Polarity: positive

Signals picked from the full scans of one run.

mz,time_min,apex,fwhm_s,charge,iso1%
500.494,16.84,1.5e1,4,-,-
607.587,16.84,5.0e1,10,-,-
565.524,16.84,4.1e1,4,-,-
357.257,16.84,3.9e1,4,-,-
520.471,16.84,3.4e1,3,-,-
522.489,16.84,2.9e1,5,-,-
519.459,16.84,1.8e1,4,-,-
512.406,16.84,1.6e1,6,-,-
538.524,16.85,5.4e1,9,-,-
664.646,16.85,4.9e1,3,-,-
642.584,16.85,3.8e1,5,-,-
714.670,16.85,3.3e1,7,-,-
586.520,16.85,2.6e1,4,-,-
619.415,16.85,2.1e1,8,-,-
492.451,16.85,2.1e1,3,-,-
438.384,16.85,1.6e1,6,-,-
591.539,16.86,5.3e1,10,-,-
401.289,16.86,4.5e1,4,-,-
643.573,16.86,3.8e1,9,-,-
526.530,16.86,2.9e1,5,-,-
443.322,16.86,2.8e1,5,-,-
676.669,16.87,4.6e1,6,-,-
705.692,16.87,2.2e1,5,-,-
751.495,16.87,1.8e1,4,-,-
498.512,16.87,1.7e1,5,-,-
630.584,16.88,5.0e1,11,-,-
605.556,16.88,4.7e1,5,-,-
682.628,16.88,3.1e1,6,-,-
415.299,16.88,2.7e1,4,-,-
250.179,16.88,1.8e1,6,-,-
658.602,16.89,5.3e1,6,-,-
616.558,16.89,4.3e1,3,-,-
357.265,16.89,3.7e1,6,-,-
629.564,16.89,3.5e1,8,-,-
559.482,16.89,2.8e1,4,-,-
763.522,16.89,1.7e1,4,-,-
490.427,16.90,1.4e1,4,-,-
327.257,16.90,1.2e1,4,-,-
688.655,16.90,4.6e1,6,1,44
406.323,16.90,3.9e1,4,-,-
588.532,16.90,3.8e1,4,-,-
385.291,16.90,3.2e1,3,-,-
547.486,16.90,3.0e1,11,-,-
748.693,16.90,2.1e1,4,-,-
464.413,16.90,1.3e1,6,-,-
548.511,16.91,3.8e1,7,-,-
653.665,16.91,2.8e1,8,-,-
600.549,16.91,2.3e1,4,-,-
683.637,16.91,2.1e1,5,-,-
569.441,16.91,1.6e1,3,-,-
492.443,16.91,1.4e1,4,-,-
791.595,16.91,1.2e1,4,-,-
644.592,16.92,4.8e1,3,-,-
676.646,16.92,4.4e1,4,-,-
136.022,16.92,1.2e1,5,-,-
659.583,16.93,5.7e1,4,-,-
670.609,16.93,3.2e1,5,-,-
708.517,16.93,2.4e1,5,-,-
436.349,16.93,2.4e1,4,-,-
279.167,16.93,1.0e1,5,-,-
649.629,16.94,4.4e1,6,-,-
414.266,16.94,3.7e1,6,-,-
657.582,16.94,3.2e1,8,-,-
534.483,16.94,2.4e1,4,-,-
742.712,16.94,2.2e1,4,-,-
735.649,16.94,1.8e1,5,-,-
645.586,16.95,3.5e1,5,-,-
522.483,16.95,3.2e1,3,-,-
685.619,16.95,2.8e1,8,-,-
698.635,16.95,2.7e1,3,-,-
675.638,16.95,2.7e1,3,-,-
102.088,16.95,2.3e1,5,-,-
538.153,16.95,1.9e1,4,-,-
652.652,16.95,5.7e1,5,-,-
591.552,16.95,5.2e1,4,-,-
536.508,16.95,4.6e1,4,-,-
549.517,16.95,3.2e1,10,-,-
741.671,16.95,1.9e1,3,-,-
595.582,16.96,5.4e1,6,-,-
607.572,16.96,5.4e1,4,-,-
588.531,16.96,4.6e1,3,-,-
574.519,16.96,3.7e1,3,-,-
537.155,16.96,3.3e1,5,-,-
570.593,16.96,3.2e1,9,-,-
641.547,16.96,2.4e1,4,-,-
380.339,16.96,2.1e1,4,-,-
556.571,16.97,2.5e1,4,-,-
736.674,16.97,2.2e1,3,-,-
747.630,16.97,1.6e1,5,-,-
527.531,16.97,1.5e1,4,-,-
564.534,16.98,5.7e1,9,-,-
520.479,16.98,3.4e1,8,-,-
616.568,16.99,5.4e1,6,-,-
693.657,16.99,3.8e1,7,-,-
705.656,16.99,2.3e1,7,-,-
691.592,16.99,1.5e1,6,-,-
630.577,17.00,5.3e1,7,-,-
524.496,17.00,4.8e1,5,-,-
692.693,17.00,4.3e1,7,-,-
579.550,17.00,4.1e1,5,-,-
563.518,17.00,4.0e1,16,-,-
665.668,17.00,2.5e1,6,-,-
170.090,17.00,1.3e1,5,-,-
720.689,17.01,3.4e1,8,-,-
519.446,17.01,2.2e1,10,-,-
112.089,17.01,2.0e1,5,-,-
512.400,17.01,1.2e1,6,-,-
635.615,17.01,5.7e1,13,-,-
562.525,17.01,5.6e1,20,-,-
663.638,17.01,4.6e1,6,-,-
651.644,17.01,4.1e1,5,-,-
537.508,17.01,3.4e1,3,-,-
480.454,17.01,2.4e1,6,-,-
732.735,17.01,2.1e1,5,-,-
746.733,17.01,2.0e1,4,-,-
569.448,17.01,1.6e1,7,-,-
614.540,17.02,5.2e1,5,-,-
702.675,17.02,4.8e1,3,-,-
593.578,17.02,4.7e1,7,-,-
574.516,17.02,4.6e1,4,-,-
534.501,17.02,4.4e1,5,-,-
686.635,17.02,4.4e1,3,-,-
642.587,17.02,4.3e1,4,-,-
565.545,17.02,4.3e1,5,-,-
522.496,17.02,4.2e1,7,-,-
546.486,17.02,3.3e1,7,-,-
558.488,17.02,3.2e1,9,-,-
508.466,17.02,2.8e1,5,-,-
440.336,17.02,1.9e1,3,-,-
385.287,17.03,3.1e1,7,-,-
674.638,17.04,5.0e1,6,-,-
685.429,17.04,4.9e1,6,-,-
697.641,17.04,4.7e1,3,-,-
445.318,17.04,3.5e1,9,-,-
625.605,17.04,3.2e1,4,-,-
569.568,17.04,2.8e1,6,-,-
485.369,17.04,2.1e1,2,-,-
380.331,17.04,2.0e1,6,-,-
543.435,17.04,1.6e1,5,-,-
538.516,17.05,5.0e1,6,-,-
688.658,17.05,4.2e1,3,-,-
512.390,17.05,1.5e1,6,-,-
146.979,17.06,4.2e1,6,-,-
360.331,17.06,3.2e1,4,-,-
599.514,17.06,3.2e1,6,-,-
720.702,17.06,3.0e1,5,-,-
393.303,17.06,2.0e1,5,-,-
684.629,17.06,4.2e1,3,-,-
539.529,17.06,3.8e1,9,-,-
129.987,17.06,2.2e1,9,-,-
635.404,17.06,1.5e1,5,-,-
457.332,17.06,1.5e1,5,-,-
607.587,17.07,5.4e1,4,-,-
559.488,17.07,3.6e1,3,-,-
273.169,17.07,2.0e1,7,-,-
631.579,17.08,5.6e1,9,-,-
182.190,17.08,5.5e1,25,-,-
637.634,17.08,5.1e1,13,-,-
401.287,17.08,5.0e1,3,-,-
577.535,17.08,4.8e1,3,-,-
656.591,17.08,4.6e1,4,-,-
385.293,17.08,3.5e1,8,-,-
955.593,17.08,2.1e1,4,-,-
621.414,17.08,2.1e1,4,-,-
649.629,17.09,5.7e1,9,-,-
686.619,17.09,5.3e1,6,-,-
641.568,17.09,4.4e1,7,-,-
629.566,17.09,4.4e1,7,-,-
561.499,17.09,4.2e1,10,-,-
441.307,17.09,3.1e1,3,-,-
711.658,17.09,2.6e1,6,-,-
653.564,17.09,2.6e1,4,-,-
505.449,17.09,1.5e1,4,-,-
574.529,17.10,5.7e1,7,-,-
688.646,17.10,5.2e1,4,-,-
553.537,17.10,4.8e1,5,-,-
535.481,17.10,4.6e1,7,-,-
750.528,17.10,4.1e1,4,-,-
419.308,17.10,3.5e1,4,-,-
547.491,17.10,3.3e1,7,-,-
569.577,17.10,2.9e1,3,-,-
511.485,17.10,2.6e1,10,-,-
170.095,17.10,1.4e1,4,-,-
690.680,17.11,5.3e1,11,-,-
533.474,17.11,3.2e1,6,-,-
719.535,17.11,2.4e1,5,-,-
477.401,17.11,1.7e1,4,-,-
588.531,17.12,5.7e1,4,-,-
182.187,17.12,5.4e1,4,-,-
551.521,17.12,5.3e1,10,-,-
522.493,17.12,5.2e1,5,-,-
628.576,17.12,5.1e1,7,-,-
587.514,17.12,4.7e1,7,-,-
625.623,17.12,3.8e1,5,-,-
546.493,17.12,3.7e1,4,-,-
525.511,17.12,3.2e1,14,-,-
708.492,17.12,2.8e1,5,-,-
226.957,17.12,1.5e1,5,-,-
442.323,17.12,1.3e1,5,-,-
623.604,17.12,5.4e1,3,-,-
700.654,17.12,4.7e1,4,-,-
629.549,17.12,4.1e1,4,-,-
714.656,17.12,3.9e1,4,-,-
545.469,17.12,3.2e1,6,-,-
529.425,17.12,2.4e1,5,-,-
261.128,17.12,2.0e1,9,-,-
503.430,17.12,1.9e1,5,-,-
603.547,17.13,5.6e1,11,-,-
524.506,17.13,5.2e1,14,-,-
146.983,17.13,4.4e1,3,-,-
508.475,17.13,3.3e1,7,-,-
217.100,17.13,3.1e1,2,-,-
575.403,17.13,2.8e1,6,-,-
112.087,17.13,2.7e1,7,-,-
702.659,17.14,5.1e1,3,-,-
560.502,17.14,4.5e1,11,-,-
547.484,17.14,3.8e1,5,-,-
537.500,17.14,3.6e1,4,-,-
626.629,17.14,3.5e1,4,-,-
406.326,17.14,3.2e1,13,-,-
933.497,17.14,1.5e1,6,-,-
617.554,17.15,5.5e1,4,-,-
548.506,17.15,5.2e1,14,-,-
643.576,17.15,4.9e1,26,-,-
589.525,17.15,4.8e1,5,-,-
575.517,17.15,4.6e1,9,-,-
512.508,17.15,3.6e1,13,-,-
709.693,17.15,3.1e1,5,-,-
570.576,17.15,2.9e1,3,-,-
707.683,17.15,2.3e1,6,-,-
468.429,17.15,2.2e1,4,-,-
124.088,17.15,1.8e1,6,-,-
746.580,17.15,1.7e1,4,-,-
414.268,17.15,1.4e1,3,-,-
558.474,17.16,3.6e1,5,-,-
442.323,17.16,1.3e1,5,-,-
588.542,17.17,5.4e1,3,-,-
512.518,17.17,3.4e1,6,-,-
490.423,17.17,2.0e1,5,-,-
491.418,17.17,1.8e1,4,-,-
484.374,17.17,1.6e1,4,-,-
628.565,17.17,5.5e1,9,-,-
563.525,17.17,4.9e1,7,-,-
599.519,17.17,4.2e1,7,-,-
561.507,17.17,3.9e1,8,-,-
730.707,17.17,3.1e1,7,-,-
507.451,17.17,2.3e1,6,-,-
540.535,17.18,5.6e1,7,-,-
684.627,17.18,5.3e1,4,-,-
526.512,17.18,4.9e1,7,-,-
537.509,17.18,4.1e1,3,-,-
546.484,17.18,3.9e1,9,-,-
721.549,17.18,2.8e1,2,-,-
438.380,17.18,2.1e1,4,-,-
250.177,17.18,1.2e1,2,-,-
601.530,17.19,5.4e1,10,-,-
668.607,17.19,5.0e1,6,-,-
525.500,17.19,3.3e1,5,-,-
366.305,17.19,1.3e1,4,-,-
641.571,17.20,5.4e1,3,-,-
391.283,17.20,3.7e1,5,-,-
368.396,17.20,2.5e1,3,-,-
588.531,17.21,5.2e1,2,-,-
587.506,17.21,3.9e1,6,-,-
671.619,17.21,3.9e1,3,-,-
521.473,17.21,3.0e1,24,-,-
725.642,17.21,1.8e1,4,-,-
468.374,17.21,1.4e1,5,-,-
341.266,17.22,2.3e1,10,-,-
637.633,17.23,5.7e1,3,-,-
661.628,17.23,5.5e1,10,-,-
526.525,17.23,4.9e1,5,-,-
577.538,17.23,4.7e1,3,-,-
611.625,17.23,4.1e1,4,-,-
541.537,17.23,2.5e1,3,-,-
551.524,17.23,5.3e1,5,-,-
627.540,17.23,4.6e1,5,-,-
547.491,17.23,4.1e1,3,-,-
669.596,17.23,3.6e1,10,-,-
641.574,17.23,3.5e1,5,-,-
508.474,17.23,3.1e1,3,-,-
265.960,17.23,2.3e1,9,-,-
749.688,17.23,1.9e1,3,-,-
475.392,17.23,1.3e1,3,-,-
670.611,17.24,5.7e1,9,-,-
572.497,17.24,4.9e1,7,-,-
339.343,17.24,4.8e1,7,-,-
510.485,17.24,4.5e1,15,-,-
613.539,17.24,4.4e1,6,-,-
537.503,17.24,4.2e1,5,-,-
534.485,17.24,3.9e1,5,-,-
569.577,17.24,3.3e1,9,-,-
693.698,17.24,2.5e1,4,-,-
756.718,17.24,2.5e1,6,-,-
747.732,17.24,1.7e1,5,-,-
573.495,17.25,3.9e1,4,-,-
585.508,17.25,3.7e1,4,-,-
496.458,17.25,3.5e1,10,-,-
555.570,17.25,2.8e1,6,-,-
567.551,17.26,4.9e1,8,-,-
667.589,17.26,3.3e1,3,-,-
748.712,17.26,2.7e1,3,-,-
273.170,17.26,2.5e1,13,-,-
741.663,17.26,2.2e1,7,-,-
536.505,17.27,5.5e1,8,-,-
524.511,17.28,4.5e1,3,-,-
570.583,17.28,3.1e1,5,-,-
313.235,17.28,2.9e1,14,-,-
516.450,17.28,1.6e1,5,-,-
659.616,17.28,5.3e1,11,-,-
658.621,17.28,5.0e1,3,-,-
684.626,17.28,4.5e1,6,-,-
575.526,17.28,4.4e1,5,-,-
520.478,17.28,3.5e1,4,-,-
557.459,17.28,2.8e1,7,-,-
102.091,17.28,2.2e1,7,-,-
103.960,17.28,2.0e1,6,-,-
649.625,17.29,5.4e1,10,-,-
599.522,17.29,4.1e1,10,-,-
445.314,17.29,4.0e1,16,-,-
399.309,17.29,3.9e1,5,-,-
585.495,17.29,2.7e1,5,-,-
518.459,17.29,2.6e1,7,-,-
548.502,17.30,5.5e1,6,-,-
629.559,17.30,5.1e1,22,-,-
571.486,17.30,3.9e1,4,-,-
721.506,17.30,3.1e1,8,-,-
429.319,17.30,2.4e1,5,-,-
124.083,17.30,1.3e1,4,-,-
685.640,17.31,2.7e1,7,-,-
774.559,17.31,2.5e1,5,-,-
542.550,17.31,2.5e1,3,-,-
380.340,17.31,2.2e1,4,-,-
712.660,17.32,2.7e1,6,-,-
519.447,17.32,2.4e1,4,-,-
484.487,17.32,1.6e1,4,-,-
554.556,17.33,5.7e1,7,-,-
577.537,17.33,5.1e1,2,-,-
559.479,17.33,3.7e1,11,-,-
749.529,17.33,3.7e1,7,-,-
558.479,17.33,2.8e1,2,-,-
699.637,17.33,2.4e1,3,-,-
408.355,17.33,1.5e1,5,-,-
569.458,17.34,2.7e1,4,-,-
440.349,17.34,2.0e1,9,-,-
551.521,17.34,4.3e1,7,-,-
694.695,17.34,3.8e1,7,-,-
562.517,17.35,5.8e1,4,-,-
708.711,17.35,3.8e1,6,-,-
621.420,17.35,2.4e1,4,-,-
355.275,17.35,1.7e1,5,-,-
575.512,17.36,4.5e1,7,-,-
572.485,17.36,4.2e1,5,-,-
129.988,17.36,2.9e1,13,-,-
492.436,17.36,2.3e1,4,-,-
507.479,17.36,1.9e1,5,-,-
651.644,17.37,4.9e1,6,-,-
706.700,17.37,4.6e1,5,-,-
429.313,17.37,3.0e1,12,-,-
683.627,17.37,2.6e1,4,-,-
746.535,17.37,2.0e1,4,-,-
336.309,17.37,1.6e1,4,-,-
341.266,17.37,1.6e1,5,-,-
581.570,17.38,5.6e1,8,-,-
600.533,17.38,4.8e1,14,-,-
663.641,17.38,4.5e1,6,-,-
722.689,17.38,3.4e1,3,-,-
385.290,17.38,3.4e1,7,-,-
583.577,17.39,3.5e1,4,-,-
528.544,17.39,3.0e1,5,-,-
526.524,17.39,4.7e1,6,-,-
534.491,17.39,4.4e1,14,-,-
657.597,17.39,4.0e1,7,-,-
696.622,17.39,3.5e1,4,-,-
441.308,17.39,2.2e1,7,-,-
124.087,17.39,1.5e1,9,-,-
588.528,17.40,5.6e1,6,-,-
642.588,17.40,4.8e1,5,-,-
697.639,17.40,4.0e1,8,-,-
103.957,17.40,2.6e1,11,-,-
217.105,17.40,2.6e1,4,-,-
408.363,17.40,2.0e1,6,-,-
680.679,17.41,5.4e1,3,-,-
643.571,17.41,5.4e1,5,-,-
522.496,17.41,5.0e1,5,-,-
655.594,17.41,4.0e1,11,-,-
611.625,17.41,3.6e1,7,-,-
487.365,17.41,3.3e1,6,-,-
544.472,17.41,2.8e1,7,-,-
339.342,17.41,2.3e1,3,-,-
265.960,17.41,2.2e1,4,-,-
158.964,17.41,2.1e1,10,-,-
737.527,17.41,1.8e1,4,-,-
394.347,17.41,1.8e1,5,-,-
732.687,17.42,4.1e1,4,-,-
533.368,17.42,2.0e1,7,-,-
686.195,17.42,1.6e1,3,-,-
583.592,17.43,4.1e1,6,-,-
584.486,17.43,3.0e1,4,-,-
226.955,17.43,2.4e1,4,-,-
